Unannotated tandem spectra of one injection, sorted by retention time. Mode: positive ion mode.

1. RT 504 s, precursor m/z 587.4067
- 87.0453:17%
- 117.0919:30%
- 127.1116:52%
- 155.1447:56%
- 191.0232:23%
- 201.1499:100%
- 229.1801:70%
- 243.0915:20%
- 261.1375:19%
- 291.0935:17%
- 293.0930:34%
- 295.0870:21%
- 321.1212:30%
- 355.2875:66%
- 356.2919:19%
- 411.3680:29%
- 447.2338:18%
- 585.4365:41%

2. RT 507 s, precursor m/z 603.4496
- 89.0616:4%
- 115.0777:3%
- 117.0902:4%
- 133.0878:4%
- 144.0796:2%
- 177.1105:3%
- 261.1100:3%
- 365.1380:8%
- 389.2525:3%
- 447.2910:3%
- 499.2458:2%
- 505.3451:3%
- 563.3881:3%
- 600.4079:3%
- 601.3298:4%
- 601.3849:3%
- 601.4249:4%
- 603.4501:100%

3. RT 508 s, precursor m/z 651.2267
- 184.0747:6%
- 309.2817:19%
- 310.2842:4%
- 337.1075:100%
- 338.1112:16%

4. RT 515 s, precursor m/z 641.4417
- 117.0915:4%
- 133.0866:1%
- 175.1341:2%
- 191.1802:1%
- 233.1762:1%
- 297.2855:2%
- 305.1599:3%
- 325.2019:2%
- 337.1089:1%
- 429.2859:1%
- 447.2996:1%
- 448.2815:1%
- 563.3800:1%
- 638.4238:3%
- 638.9263:1%
- 639.4521:2%
- 639.9192:1%
- 641.4439:100%

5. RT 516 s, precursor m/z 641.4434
- 117.0916:3%
- 157.1025:1%
- 175.1313:3%
- 297.2834:2%
- 305.1579:4%
- 313.2011:1%
- 325.1998:1%
- 337.0988:2%
- 389.2525:2%
- 448.2955:1%
- 505.3362:1%
- 563.3817:1%
- 621.4187:1%
- 638.4227:2%
- 638.9214:1%
- 638.9460:1%
- 639.4262:2%
- 641.4427:100%

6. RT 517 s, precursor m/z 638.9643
- 117.0897:100%
- 133.0878:37%
- 157.1043:33%
- 175.1319:56%
- 233.1748:45%
- 303.1429:41%
- 305.1595:55%
- 309.2774:36%
- 313.2021:38%
- 325.2076:29%
- 331.2108:30%
- 337.1077:39%
- 365.3408:36%
- 389.2576:30%
- 447.2962:49%
- 505.3435:77%
- 621.4171:58%
- 637.4252:43%

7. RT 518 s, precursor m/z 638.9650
- 89.0611:40%
- 117.0913:100%
- 133.0861:39%
- 157.1260:33%
- 175.1329:88%
- 305.1621:66%
- 325.2043:32%
- 337.1077:61%
- 389.2544:57%
- 445.2811:31%
- 447.2966:52%
- 448.2997:35%
- 505.3424:34%
- 563.3840:61%
- 621.4159:39%
- 635.4305:34%
- 635.4917:35%
- 637.4169:53%

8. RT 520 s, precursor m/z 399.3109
- 81.0719:7%
- 107.0866:4%
- 109.1021:67%
- 110.1032:6%
- 399.3116:100%

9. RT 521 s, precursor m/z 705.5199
- 117.0914:2%
- 133.0883:1%
- 175.1354:1%
- 177.1126:1%
- 184.0739:2%
- 195.1227:1%
- 337.1019:1%
- 365.1396:20%
- 366.1394:4%
- 702.5131:3%
- 703.4581:3%
- 703.5013:3%
- 705.5194:100%

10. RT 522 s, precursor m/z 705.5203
- 108.0846:2%
- 133.0852:3%
- 184.0755:5%
- 337.1047:2%
- 365.1393:33%
- 366.1396:7%
- 542.4437:3%
- 702.5253:2%
- 703.4752:5%
- 705.5186:100%

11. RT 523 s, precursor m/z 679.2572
- 337.1075:44%
- 338.1098:9%
- 365.1380:100%
- 366.1419:21%
- 367.1462:5%
- 675.9503:4%
- 677.4650:7%

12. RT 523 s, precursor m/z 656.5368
- 87.0484:17%
- 89.0595:41%
- 117.0918:15%
- 133.0869:97%
- 177.1129:76%
- 221.1426:18%
- 233.1745:17%
- 337.1086:68%
- 338.1107:69%
- 339.1136:51%
- 639.5099:22%
- 640.5287:18%
- 652.9517:17%
- 653.4442:100%
- 653.9410:69%
- 654.4386:48%
- 656.5358:17%

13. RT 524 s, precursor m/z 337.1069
- 335.1861:7%
- 337.1076:100%

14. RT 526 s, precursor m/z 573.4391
- 133.0880:2%
- 149.0609:3%
- 261.1103:2%
- 337.1073:5%
- 338.1138:1%
- 365.1367:1%
- 411.3673:1%
- 571.4224:2%
- 573.4395:100%

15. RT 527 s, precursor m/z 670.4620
- 117.0916:3%
- 157.1001:1%
- 175.1317:1%
- 184.0752:1%
- 311.2934:1%
- 321.2398:1%
- 365.1387:1%
- 389.2585:3%
- 447.3008:3%
- 448.3055:1%
- 505.3385:1%
- 563.3787:1%
- 667.3990:1%
- 667.4514:2%
- 667.5234:5%
- 667.8950:1%
- 668.4625:2%
- 670.4639:100%

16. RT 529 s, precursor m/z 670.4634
- 117.0914:3%
- 157.1037:1%
- 175.1332:2%
- 186.1244:1%
- 233.1743:1%
- 313.1990:1%
- 331.2117:1%
- 389.2542:3%
- 447.2958:2%
- 505.3402:3%
- 563.3809:2%
- 564.3875:1%
- 621.4311:1%
- 667.4016:1%
- 667.4666:2%
- 667.5106:3%
- 668.5156:2%
- 670.4642:100%

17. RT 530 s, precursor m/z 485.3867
- 127.1107:3%
- 485.3859:100%

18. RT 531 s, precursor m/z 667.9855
- 115.0769:42%
- 117.0912:100%
- 157.1028:47%
- 175.1324:50%
- 177.1178:23%
- 233.1777:27%
- 313.2005:39%
- 331.2110:30%
- 337.1038:23%
- 371.2473:40%
- 389.2549:47%
- 447.2972:63%
- 505.3391:34%
- 563.3804:28%
- 621.4368:31%
- 664.4691:43%
- 665.4390:25%
- 665.4836:43%

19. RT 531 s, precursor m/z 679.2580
- 337.1072:45%
- 338.1105:9%
- 365.1389:100%
- 366.1428:20%
- 675.9567:3%

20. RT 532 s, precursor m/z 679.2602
- 337.1060:45%
- 338.1111:11%
- 365.1391:100%
- 366.1422:23%
- 677.4462:3%
- 677.4905:3%

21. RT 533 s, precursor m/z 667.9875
- 97.0660:33%
- 115.0759:70%
- 117.0948:48%
- 157.1262:31%
- 311.2949:36%
- 331.2101:31%
- 365.1359:36%
- 389.2546:61%
- 447.2958:38%
- 505.3435:50%
- 563.3810:62%
- 665.4546:33%
- 665.5033:100%

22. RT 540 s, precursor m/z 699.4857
- 117.0913:3%
- 175.1336:2%
- 184.0746:3%
- 233.1778:1%
- 311.2971:2%
- 313.1970:1%
- 331.2124:2%
- 389.2552:3%
- 447.2940:3%
- 505.3365:2%
- 563.3770:3%
- 621.4217:2%
- 679.4675:1%
- 696.4647:1%
- 696.9587:1%
- 697.4694:2%
- 697.9790:1%
- 699.4827:100%

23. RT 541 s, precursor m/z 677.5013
- 87.0454:7%
- 99.0810:5%
- 108.0864:7%
- 115.0773:5%
- 117.0914:12%
- 133.0866:4%
- 157.1235:4%
- 175.1339:9%
- 233.1769:3%
- 337.1063:49%
- 338.1090:6%
- 365.1378:100%
- 366.1400:19%
- 674.4493:3%
- 675.4600:5%
- 675.9568:3%

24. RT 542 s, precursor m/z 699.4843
- 117.0918:4%
- 157.1037:1%
- 175.1346:3%
- 184.0746:2%
- 186.1246:1%
- 233.1763:2%
- 313.2029:1%
- 349.1867:1%
- 389.2522:2%
- 447.2978:2%
- 505.3375:3%
- 506.3416:1%
- 563.3790:2%
- 621.4240:2%
- 679.4647:1%
- 696.4579:1%
- 697.9641:1%
- 699.4836:100%

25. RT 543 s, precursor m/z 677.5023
- 79.0662:3%
- 87.0460:6%
- 99.0816:7%
- 108.0874:5%
- 115.0764:6%
- 117.0915:14%
- 157.1245:7%
- 175.1337:11%
- 233.1749:5%
- 337.1075:54%
- 338.1092:6%
- 365.1386:100%
- 366.1409:18%
- 675.4565:5%

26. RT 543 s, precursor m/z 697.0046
- 117.0916:100%
- 157.1034:47%
- 157.1229:23%
- 175.1333:81%
- 233.1768:35%
- 313.2016:31%
- 331.2110:27%
- 371.2412:22%
- 389.2543:83%
- 447.2952:94%
- 505.3394:57%
- 506.3441:32%
- 563.3760:56%
- 564.3817:26%
- 621.4242:32%
- 679.4681:45%
- 693.4542:34%
- 694.4689:32%

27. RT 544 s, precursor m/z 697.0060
- 87.0449:36%
- 115.0763:43%
- 117.0906:100%
- 157.1050:67%
- 175.1332:88%
- 186.1228:39%
- 313.2039:30%
- 331.2110:43%
- 337.1043:35%
- 349.1849:38%
- 389.2552:74%
- 445.2780:35%
- 447.2964:89%
- 505.3441:63%
- 563.3781:68%
- 621.4255:39%
- 679.4628:48%
- 693.4592:33%

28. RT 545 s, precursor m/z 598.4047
- 89.0616:4%
- 133.0858:4%
- 144.0798:3%
- 166.0921:2%
- 177.1132:5%
- 210.1233:1%
- 261.1073:1%
- 333.1923:2%
- 337.1098:3%
- 365.1398:2%
- 377.2167:1%
- 595.4041:1%
- 596.4136:2%
- 598.4037:100%

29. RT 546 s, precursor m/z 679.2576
- 87.0459:3%
- 108.0872:3%
- 115.0756:3%
- 117.0915:5%
- 157.1236:4%
- 337.1063:46%
- 338.1102:8%
- 365.1384:100%
- 366.1408:21%
- 367.1510:3%
- 677.4542:8%

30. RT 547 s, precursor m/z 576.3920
- 89.0613:3%
- 133.0867:4%
- 144.0572:1%
- 144.0788:2%
- 166.0915:2%
- 177.1149:3%
- 188.1025:2%
- 261.1091:4%
- 333.1871:2%
- 337.1049:13%
- 338.1107:2%
- 365.1390:3%
- 366.1428:1%
- 377.2203:1%
- 421.2419:1%
- 573.4307:1%
- 574.3991:2%
- 576.3887:100%

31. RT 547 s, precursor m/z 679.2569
- 117.0910:3%
- 337.1068:44%
- 338.1109:8%
- 365.1385:100%
- 366.1412:25%
- 677.4576:5%

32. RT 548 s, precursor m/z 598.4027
- 89.0584:6%
- 133.0845:11%
- 166.0914:7%
- 177.1142:8%
- 365.1408:8%
- 595.4056:6%
- 596.4078:10%
- 598.4053:100%

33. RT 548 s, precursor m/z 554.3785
- 85.1021:2%
- 89.0610:3%
- 133.0848:4%
- 144.0778:3%
- 166.0919:2%
- 177.1128:3%
- 337.1015:3%
- 377.2191:3%
- 551.3353:2%
- 551.3903:2%
- 551.6332:6%
- 554.3759:100%

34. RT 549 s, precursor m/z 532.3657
- 87.0447:3%
- 89.0621:6%
- 144.0763:3%
- 166.0911:3%
- 177.1143:6%
- 181.0850:9%
- 209.1125:4%
- 337.1041:4%
- 356.2874:3%
- 363.2088:4%
- 369.2624:7%
- 377.2131:3%
- 391.2450:7%
- 530.3529:3%
- 532.3637:100%

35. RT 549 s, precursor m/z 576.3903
- 133.0869:9%
- 155.1041:4%
- 261.1105:16%
- 262.1090:4%
- 337.1059:54%
- 338.1121:7%
- 365.1393:16%
- 573.3777:5%
- 573.4279:6%
- 576.3938:100%

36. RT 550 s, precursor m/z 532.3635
- 133.0844:7%
- 155.1452:4%
- 177.1126:6%
- 209.1147:6%
- 337.1084:7%
- 355.2870:5%
- 369.2694:4%
- 532.3633:100%

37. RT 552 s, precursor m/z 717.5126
- 99.0813:22%
- 115.0749:21%
- 117.0923:100%
- 157.1037:33%
- 157.1212:28%
- 175.1334:83%
- 186.1242:27%
- 233.1749:43%
- 331.2114:24%
- 389.2534:73%
- 447.2947:72%
- 448.3022:18%
- 505.3383:61%
- 506.3393:18%
- 563.3817:48%
- 621.4213:47%
- 679.4626:50%
- 715.5312:23%

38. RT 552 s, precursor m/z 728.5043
- 117.0929:4%
- 157.1044:2%
- 175.1325:2%
- 186.1258:3%
- 233.1752:2%
- 389.2545:4%
- 447.2950:4%
- 505.3344:3%
- 563.3795:2%
- 621.4203:2%
- 679.4700:1%
- 724.9794:4%
- 725.5005:6%
- 725.8384:7%
- 726.1732:4%
- 726.5015:3%
- 726.8546:2%
- 728.5045:100%

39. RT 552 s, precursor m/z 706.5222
- 87.0456:24%
- 99.0809:15%
- 108.0870:42%
- 115.0764:23%
- 117.0918:54%
- 137.1072:11%
- 157.1228:29%
- 166.1295:10%
- 175.1335:47%
- 184.0733:22%
- 204.1553:8%
- 233.1771:25%
- 365.1385:100%
- 366.1403:26%
- 367.2629:7%
- 702.9587:27%
- 703.4625:19%
- 703.5279:15%

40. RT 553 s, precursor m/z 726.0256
- 99.0812:15%
- 117.0918:54%
- 157.1038:32%
- 175.1333:43%
- 186.1242:33%
- 215.1463:16%
- 233.1757:27%
- 331.2063:19%
- 389.2527:45%
- 447.2963:54%
- 448.3029:15%
- 505.3369:45%
- 506.3376:17%
- 563.3798:48%
- 564.3816:14%
- 621.4198:38%
- 679.4658:26%
- 724.4783:100%

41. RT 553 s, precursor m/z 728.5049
- 117.0920:4%
- 157.1029:2%
- 175.1339:2%
- 186.1241:1%
- 331.2115:1%
- 389.2514:3%
- 447.2965:4%
- 448.2975:1%
- 505.3399:3%
- 563.3840:3%
- 621.4229:2%
- 679.4618:2%
- 724.9769:2%
- 725.5002:5%
- 725.8359:6%
- 726.1692:4%
- 726.5049:2%
- 728.5042:100%

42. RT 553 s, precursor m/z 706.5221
- 87.0452:33%
- 99.0814:19%
- 108.0866:44%
- 115.0757:35%
- 117.0912:69%
- 137.1061:16%
- 157.1235:23%
- 166.1288:10%
- 175.1334:53%
- 184.0739:24%
- 233.1754:23%
- 337.1072:15%
- 365.1380:100%
- 366.1418:21%
- 367.2722:9%
- 702.9604:21%
- 703.4680:22%
- 703.5258:9%

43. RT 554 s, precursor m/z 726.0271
- 99.0808:28%
- 117.0918:94%
- 157.1064:39%
- 157.1213:42%
- 175.1332:75%
- 186.1247:35%
- 233.1761:55%
- 313.2005:32%
- 371.2411:32%
- 389.2509:73%
- 447.2957:99%
- 448.2997:36%
- 505.3368:84%
- 563.3852:51%
- 621.4214:57%
- 679.4601:56%
- 680.4660:28%
- 724.4725:100%

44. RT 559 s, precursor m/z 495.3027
- 494.4481:1%
- 494.5697:27%
- 495.3036:100%
- 495.5732:10%

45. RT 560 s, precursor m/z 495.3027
- 381.8017:6%
- 495.3020:100%

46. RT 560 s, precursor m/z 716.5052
- 115.0755:18%
- 117.0917:13%
- 157.1232:6%
- 175.1337:8%
- 186.1249:6%
- 337.1047:8%
- 387.2368:7%
- 389.2574:9%
- 445.2805:8%
- 447.2928:9%
- 467.3103:10%
- 496.3378:6%
- 503.3283:6%
- 505.3362:8%
- 713.4800:100%
- 713.9807:81%
- 714.4839:39%
- 714.9835:15%

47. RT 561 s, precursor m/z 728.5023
- 115.0738:5%
- 117.0926:4%
- 177.1173:5%
- 184.0755:6%
- 233.1756:3%
- 337.1057:9%
- 445.2701:5%
- 505.3371:4%
- 621.4284:4%
- 679.4651:3%
- 725.4153:3%
- 725.5022:69%
- 725.8373:76%
- 726.1757:67%
- 726.5093:35%
- 726.8411:15%
- 726.9909:7%
- 728.5027:100%

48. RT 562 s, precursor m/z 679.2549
- 337.1057:54%
- 338.1087:10%
- 365.1375:100%
- 366.1411:26%

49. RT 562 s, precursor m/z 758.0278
- 117.0918:3%
- 157.1046:2%
- 175.1333:3%
- 184.0745:8%
- 186.1245:4%
- 233.1761:2%
- 331.2072:2%
- 337.1067:2%
- 389.2519:4%
- 445.2366:2%
- 447.2925:3%
- 505.3408:4%
- 563.3785:3%
- 621.4257:3%
- 679.4703:2%
- 755.5673:2%
- 756.5276:3%
- 758.0272:100%

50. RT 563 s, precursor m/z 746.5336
- 99.0808:26%
- 115.0746:26%
- 117.0914:100%
- 157.1045:28%
- 157.1207:31%
- 175.1341:66%
- 186.1237:29%
- 233.1771:44%
- 331.2077:33%
- 389.2507:56%
- 447.2951:91%
- 505.3361:62%
- 506.3391:23%
- 563.3813:47%
- 564.3825:23%
- 621.4215:40%
- 679.4652:50%
- 737.5054:27%

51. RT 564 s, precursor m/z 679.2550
- 184.0729:3%
- 337.1064:41%
- 338.1080:10%
- 365.1370:100%
- 366.1414:23%

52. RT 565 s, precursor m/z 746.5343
- 99.0807:28%
- 115.0756:29%
- 117.0910:99%
- 157.1040:50%
- 157.1223:42%
- 175.1333:82%
- 186.1234:28%
- 233.1747:48%
- 313.1987:33%
- 331.2108:35%
- 389.2523:82%
- 447.2946:100%
- 505.3380:95%
- 506.3394:31%
- 563.3779:77%
- 621.4214:64%
- 679.4631:51%
- 737.5066:45%

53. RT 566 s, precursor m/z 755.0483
- 99.0808:27%
- 117.0911:73%
- 157.1047:49%
- 157.1212:47%
- 175.1328:78%
- 184.0754:32%
- 186.1248:73%
- 233.1755:45%
- 244.1644:32%
- 331.2106:31%
- 389.2533:82%
- 447.2963:97%
- 505.3374:100%
- 563.3782:84%
- 564.3839:26%
- 621.4260:60%
- 679.4670:45%
- 737.5051:39%

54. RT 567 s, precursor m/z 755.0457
- 117.0919:100%
- 157.1067:39%
- 175.1331:69%
- 184.0761:35%
- 186.1241:33%
- 215.1459:29%
- 233.1765:45%
- 331.2096:37%
- 371.2447:26%
- 389.2553:63%
- 447.2955:95%
- 505.3357:83%
- 563.3783:83%
- 564.3837:30%
- 621.4189:66%
- 679.4652:50%
- 680.4735:27%
- 737.5060:38%

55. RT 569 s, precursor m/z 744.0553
- 115.0758:61%
- 117.0916:100%
- 157.1223:40%
- 175.1329:79%
- 233.1741:38%
- 313.2005:31%
- 331.2098:42%
- 387.2346:34%
- 389.2538:83%
- 447.2933:92%
- 503.3199:30%
- 505.3384:57%
- 561.3623:27%
- 563.3823:63%
- 621.4221:64%
- 679.4622:57%
- 737.5062:37%
- 742.5021:37%

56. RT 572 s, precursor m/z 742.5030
- 87.0446:5%
- 115.0751:7%
- 117.0896:4%
- 157.1226:4%
- 175.1331:5%
- 200.1215:3%
- 233.1734:3%
- 337.1012:3%
- 389.2556:3%
- 445.2805:3%
- 447.2963:3%
- 503.3246:2%
- 563.3745:3%
- 603.5369:3%
- 621.4235:5%
- 679.4672:3%
- 739.5246:3%
- 742.5020:100%

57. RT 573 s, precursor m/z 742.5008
- 87.0453:7%
- 99.0832:2%
- 115.0756:7%
- 117.0907:3%
- 157.1227:4%
- 175.1331:5%
- 337.1049:6%
- 387.2394:3%
- 389.2549:4%
- 417.2512:2%
- 447.2963:4%
- 503.3215:3%
- 505.3405:5%
- 621.4224:3%
- 679.4634:3%
- 719.9921:3%
- 737.5129:2%
- 742.5027:100%

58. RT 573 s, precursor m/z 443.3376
- 179.0693:5%
- 315.0977:7%
- 443.3371:100%

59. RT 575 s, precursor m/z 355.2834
- 149.0598:4%
- 284.2973:5%
- 353.2704:4%
- 355.2829:100%

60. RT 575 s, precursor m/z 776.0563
- 115.0756:33%
- 117.0912:100%
- 157.1033:38%
- 157.1221:41%
- 175.1324:83%
- 186.1240:23%
- 233.1760:43%
- 313.1992:25%
- 331.2101:27%
- 389.2528:84%
- 447.2937:79%
- 505.3373:81%
- 563.3788:67%
- 564.3790:27%
- 621.4219:59%
- 679.4650:54%
- 680.4694:25%
- 737.5060:36%

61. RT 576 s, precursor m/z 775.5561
- 115.0762:42%
- 117.0911:100%
- 157.1043:46%
- 157.1222:36%
- 175.1331:99%
- 186.1249:33%
- 233.1748:49%
- 331.2075:30%
- 389.2514:76%
- 447.2936:93%
- 505.3387:82%
- 506.3403:30%
- 563.3800:77%
- 564.3811:32%
- 621.4226:72%
- 679.4633:56%
- 680.4683:25%
- 737.5067:42%

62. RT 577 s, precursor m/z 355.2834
- 117.9599:6%
- 308.8999:5%
- 355.2822:100%

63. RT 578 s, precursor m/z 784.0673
- 99.0825:25%
- 108.0862:25%
- 115.0756:33%
- 117.0916:100%
- 157.1042:33%
- 157.1221:27%
- 175.1336:59%
- 186.1246:40%
- 215.1465:25%
- 233.1759:47%
- 331.2103:30%
- 389.2519:72%
- 447.2965:88%
- 505.3362:81%
- 563.3780:80%
- 621.4216:57%
- 679.4608:52%
- 737.4998:44%

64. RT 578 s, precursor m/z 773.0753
- 99.0815:25%
- 115.0758:41%
- 117.0914:100%
- 157.1040:32%
- 157.1230:41%
- 175.1338:76%
- 186.1237:36%
- 233.1747:39%
- 331.2115:28%
- 389.2527:80%
- 447.2955:100%
- 505.3381:79%
- 563.3790:65%
- 564.3819:25%
- 621.4216:59%
- 679.4655:56%
- 737.5048:34%
- 738.5098:23%

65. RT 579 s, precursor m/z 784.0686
- 99.0811:42%
- 115.0749:33%
- 117.0914:100%
- 157.1220:39%
- 175.1321:79%
- 184.0738:26%
- 186.1247:43%
- 215.1459:32%
- 233.1755:45%
- 331.2092:26%
- 389.2530:84%
- 447.2939:83%
- 505.3359:79%
- 506.3408:27%
- 563.3784:73%
- 621.4203:74%
- 679.4624:54%
- 737.5047:43%

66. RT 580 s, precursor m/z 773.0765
- 99.0817:22%
- 115.0759:48%
- 117.0910:100%
- 157.1040:27%
- 157.1216:36%
- 175.1334:53%
- 186.1242:25%
- 233.1749:41%
- 331.2076:26%
- 389.2528:71%
- 447.2969:81%
- 505.3371:70%
- 506.3405:26%
- 563.3779:51%
- 621.4211:43%
- 679.4633:43%
- 737.5048:35%
- 771.5176:38%

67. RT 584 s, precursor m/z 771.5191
- 81.0340:3%
- 87.0457:7%
- 99.0813:4%
- 115.0749:6%
- 117.0934:6%
- 157.1244:4%
- 175.1350:4%
- 186.1236:3%
- 233.1775:3%
- 337.1056:3%
- 387.2360:3%
- 389.2600:4%
- 447.2953:7%
- 475.2971:3%
- 505.3346:4%
- 563.3789:6%
- 621.4235:3%
- 771.5222:100%

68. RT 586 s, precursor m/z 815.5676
- 117.0919:5%
- 157.1024:4%
- 157.1231:2%
- 175.1335:3%
- 186.1253:4%
- 215.1465:2%
- 233.1744:2%
- 244.1659:2%
- 331.2110:2%
- 337.1001:3%
- 389.2524:5%
- 447.2987:6%
- 505.3384:5%
- 563.3787:5%
- 621.4223:4%
- 679.4660:3%
- 795.5509:2%
- 815.5670:100%

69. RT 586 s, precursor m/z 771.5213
- 117.0916:5%
- 175.1320:6%
- 200.1237:5%
- 337.1078:5%
- 447.2977:5%
- 475.2887:3%
- 563.3762:6%
- 621.4187:4%
- 677.4479:3%
- 679.4649:4%
- 737.5106:4%
- 749.0240:3%
- 765.4928:3%
- 771.5226:100%

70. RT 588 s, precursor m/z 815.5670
- 99.0805:1%
- 117.0909:4%
- 157.1040:2%
- 175.1332:3%
- 186.1253:2%
- 215.1466:1%
- 233.1763:2%
- 331.2102:1%
- 389.2529:3%
- 447.2902:5%
- 505.3361:4%
- 506.3412:1%
- 563.3792:5%
- 621.4253:3%
- 679.4670:4%
- 737.5047:2%
- 795.5497:2%
- 815.5663:100%

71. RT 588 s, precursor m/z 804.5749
- 99.0817:33%
- 115.0747:34%
- 117.0915:100%
- 157.1050:36%
- 157.1227:49%
- 175.1321:71%
- 233.1764:47%
- 389.2529:61%
- 447.2945:82%
- 448.2978:27%
- 505.3356:74%
- 563.3788:63%
- 564.3823:22%
- 621.4213:66%
- 679.4609:53%
- 737.5074:45%
- 795.5493:27%
- 802.8917:22%

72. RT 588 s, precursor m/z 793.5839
- 87.0452:33%
- 99.0813:36%
- 108.0864:84%
- 115.0759:35%
- 117.0912:100%
- 137.1074:54%
- 157.1233:56%
- 159.1378:11%
- 166.1283:21%
- 175.1333:91%
- 176.1367:11%
- 231.1571:10%
- 233.1747:45%
- 291.2157:14%
- 309.2313:11%
- 367.2722:18%
- 425.3086:10%
- 467.3115:15%

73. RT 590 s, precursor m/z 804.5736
- 99.0809:29%
- 115.0756:43%
- 117.0911:99%
- 157.1041:46%
- 157.1230:60%
- 175.1328:100%
- 186.1254:46%
- 233.1753:46%
- 313.2004:32%
- 389.2523:94%
- 447.2944:91%
- 448.2984:28%
- 505.3367:91%
- 563.3766:67%
- 621.4220:77%
- 679.4637:54%
- 737.5082:42%
- 795.5444:32%

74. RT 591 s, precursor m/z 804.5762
- 99.0807:26%
- 115.0757:38%
- 117.0911:99%
- 157.1046:33%
- 157.1219:47%
- 175.1331:84%
- 186.1236:40%
- 233.1755:49%
- 313.1987:23%
- 389.2519:75%
- 447.2951:100%
- 505.3367:71%
- 563.3796:66%
- 621.4246:60%
- 679.4653:51%
- 737.5063:43%
- 795.5507:34%
- 802.8949:23%

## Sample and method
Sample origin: Homo sapiens
Instrument: maXis
Preparation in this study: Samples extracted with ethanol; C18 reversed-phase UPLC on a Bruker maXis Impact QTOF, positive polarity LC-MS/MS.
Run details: clinical group: healthy late preterm infant; method: C18 RP-UPLC maXis Impact positive mode; material: oral cavity swab
